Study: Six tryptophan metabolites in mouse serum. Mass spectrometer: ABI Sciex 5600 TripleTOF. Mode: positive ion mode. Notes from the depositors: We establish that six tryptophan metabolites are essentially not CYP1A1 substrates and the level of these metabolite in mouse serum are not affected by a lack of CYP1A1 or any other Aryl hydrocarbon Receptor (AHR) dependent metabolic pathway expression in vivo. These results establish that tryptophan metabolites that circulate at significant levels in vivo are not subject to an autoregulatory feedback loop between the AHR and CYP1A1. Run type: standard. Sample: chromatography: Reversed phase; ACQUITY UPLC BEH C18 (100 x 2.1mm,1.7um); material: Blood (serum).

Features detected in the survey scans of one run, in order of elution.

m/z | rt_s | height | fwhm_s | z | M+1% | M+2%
193.125 | 257 | 9.3e1 | 10 | - | - | -
355.109 | 257 | 8.0e1 | 23 | - | - | -
286.919 | 257 | 7.6e1 | 36 | - | - | -
216.099 | 257 | 6.5e1 | 41 | - | - | -
204.097 | 257 | 6.5e1 | 26 | - | - | -
351.097 | 257 | 4.6e1 | 13 | - | - | -
292.102 | 257 | 4.2e1 | 21 | - | - | -
285.278 | 257 | 3.8e1 | 18 | - | - | -
279.093 | 259 | 2.0e2 | 78 | - | - | -
356.280 | 259 | 1.2e2 | 13 | - | - | -
235.168 | 259 | 6.8e1 | 23 | - | - | -
343.839 | 259 | 6.4e1 | 39 | - | - | -
151.111 | 259 | 5.5e1 | 13 | - | - | -
116.107 | 259 | 5.1e1 | 36 | - | - | -
114.091 | 262 | 4.9e2 | 16 | - | - | -
241.253 | 262 | 7.8e1 | 18 | - | - | -
279.159 | 262 | 7.1e1 | 70 | - | - | -
273.889 | 262 | 6.8e1 | 21 | - | - | -
205.086 | 262 | 5.1e1 | 21 | - | - | -
221.153 | 262 | 4.9e1 | 44 | - | - | -
139.075 | 262 | 4.6e1 | 23 | - | - | -
184.059 | 264 | 1.4e2 | 34 | - | - | -
361.234 | 264 | 1.4e2 | 10 | - | - | -
183.073 | 264 | 1.0e2 | 54 | - | - | -
141.070 | 264 | 9.7e1 | 26 | - | - | -
226.951 | 264 | 8.9e1 | 26 | - | - | -
209.077 | 264 | 8.6e1 | 16 | - | - | -
536.162 | 264 | 6.9e1 | 21 | - | - | -
69.009 | 264 | 6.0e1 | 16 | - | - | -
125.964 | 264 | 5.3e1 | 16 | - | - | -
146.936 | 264 | 4.5e1 | 26 | - | - | -
68.993 | 267 | 2.2e2 | 251 | - | - | -
219.897 | 267 | 6.0e1 | 26 | - | - | -
296.863 | 267 | 5.4e1 | 26 | - | - | -
195.100 | 267 | 4.5e1 | 16 | - | - | -
331.815 | 269 | 5.6e1 | 18 | - | - | -
385.320 | 269 | 4.8e1 | 21 | - | - | -
160.962 | 269 | 3.7e1 | 23 | - | - | -
185.081 | 272 | 1.8e2 | 10 | - | - | -
191.936 | 272 | 1.3e2 | 28 | - | - | -
